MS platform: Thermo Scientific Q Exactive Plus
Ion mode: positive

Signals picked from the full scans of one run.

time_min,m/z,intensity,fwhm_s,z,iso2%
11.50,608.1038,5.9e5,3,2,-
11.50,616.8679,5.8e5,5,-,-
11.50,603.8463,5.8e5,5,2,-
11.50,550.5776,5.7e5,3,2,-
11.50,525.5606,5.6e5,3,-,-
11.50,553.3213,5.6e5,6,-,-
11.50,525.3097,5.6e5,5,-,-
11.50,537.8076,5.5e5,6,-,-
11.50,542.0649,5.4e5,6,1,-
11.50,555.5867,5.4e5,6,-,-
11.50,546.3219,5.2e5,3,2,-
11.50,616.6168,4.9e5,4,2,-
11.51,643.1373,2.1e6,5,2,-
11.51,632.1309,1.8e6,5,2,-
11.51,508.1804,1.8e6,3,-,-
11.51,491.1540,1.5e6,4,-,-
11.51,631.8800,1.5e6,6,2,-
11.51,513.1357,1.5e6,4,-,-
11.51,642.8865,1.4e6,4,2,-
11.51,571.3483,9.1e5,4,-,-
11.51,572.8421,8.1e5,6,-,-
11.51,577.5999,7.6e5,6,-,-
11.51,634.6240,6.9e5,3,-,-
11.51,547.3225,6.9e5,4,2,-
11.51,638.8812,6.8e5,4,-,-
11.51,536.5669,6.7e5,2,-,-
11.51,615.1044,6.6e5,5,2,-
11.51,630.3673,6.3e5,5,-,-
11.51,623.6180,6.3e5,5,-,-
11.51,627.8743,6.2e5,5,2,-
11.51,547.5735,6.2e5,4,-,-
11.51,561.8354,6.1e5,6,-,-
11.51,559.8210,5.8e5,6,2,-
11.51,619.1104,5.8e5,5,-,-
11.51,625.8600,5.6e5,4,2,-
11.51,619.3610,5.3e5,5,1,-
11.51,614.8531,5.2e5,5,2,-
11.51,557.3278,5.0e5,11,-,-
11.51,638.6298,5.0e5,4,2,-
11.51,557.5791,5.0e5,6,-,-
11.51,630.1169,4.8e5,4,2,-
11.51,612.3599,4.7e5,4,2,-
11.51,564.5797,4.5e5,6,-,-
11.52,654.1439,1.9e6,4,-,-
11.52,665.1502,1.9e6,4,2,-
11.52,664.8995,1.6e6,3,2,-
11.52,653.8928,1.5e6,4,2,-
11.52,558.5802,7.7e5,6,-,-
11.52,558.3295,7.7e5,5,2,-
11.52,649.8873,7.6e5,3,-,-
11.52,624.6191,7.5e5,6,-,-
11.52,654.6452,7.4e5,4,-,-
11.52,613.6129,6.4e5,6,2,-
11.52,637.1173,6.2e5,3,-,-
11.52,641.3742,5.9e5,3,-,-
11.52,613.3618,5.9e5,6,2,-
11.52,590.5984,5.9e5,5,2,-
11.52,591.5998,5.7e5,6,-,-
11.52,602.3551,5.6e5,6,2,-
11.52,645.6305,5.4e5,4,-,-
11.52,660.8941,5.3e5,4,-,-
11.52,583.5971,5.3e5,6,-,-
11.52,575.5859,5.1e5,6,2,-
11.52,579.3401,5.0e5,5,2,-
11.52,656.8876,4.8e5,3,2,-
11.52,626.1109,4.7e5,5,-,-
11.54,303.1700,3.1e6,3,1,-
11.54,379.2950,2.2e6,3,-,-
11.54,676.1569,1.4e6,4,2,-
11.54,687.1635,1.2e6,3,2,-
11.54,675.9062,1.1e6,4,2,-
11.54,300.1592,1.1e6,4,-,-
11.54,686.9125,1.0e6,3,2,-
11.54,569.5869,7.4e5,6,-,-
11.54,580.5931,6.9e5,6,-,-
11.54,569.3360,6.2e5,7,2,-
11.54,580.3405,6.1e5,7,2,-
11.54,591.3510,6.1e5,10,2,-
11.54,440.3212,6.0e5,9,1,-
11.54,635.6259,5.9e5,5,2,-
11.54,674.3922,4.9e5,6,-,-
11.54,646.6325,4.9e5,6,2,-
11.55,466.3156,2.2e6,3,1,-
11.55,570.9487,9.2e5,6,-,-
11.55,698.1700,8.8e5,3,2,-
11.55,579.7538,8.7e5,4,-,-
11.55,709.1766,7.4e5,3,2,-
11.55,571.1492,6.6e5,6,-,-
11.55,602.6063,6.0e5,5,2,-
11.55,697.9192,5.9e5,4,2,-
11.55,720.4339,5.0e5,4,-,-
11.55,624.3675,4.9e5,7,2,-
11.55,708.9252,4.7e5,3,2,-
11.56,355.2628,3.9e6,6,1,-
11.56,597.5649,1.0e6,4,-,-
11.56,588.5590,9.3e5,5,-,-
11.56,361.0915,7.2e5,3,-,-
11.56,544.5326,7.1e5,4,-,-
11.56,535.7273,6.7e5,3,-,-
11.56,588.7594,6.6e5,5,-,-
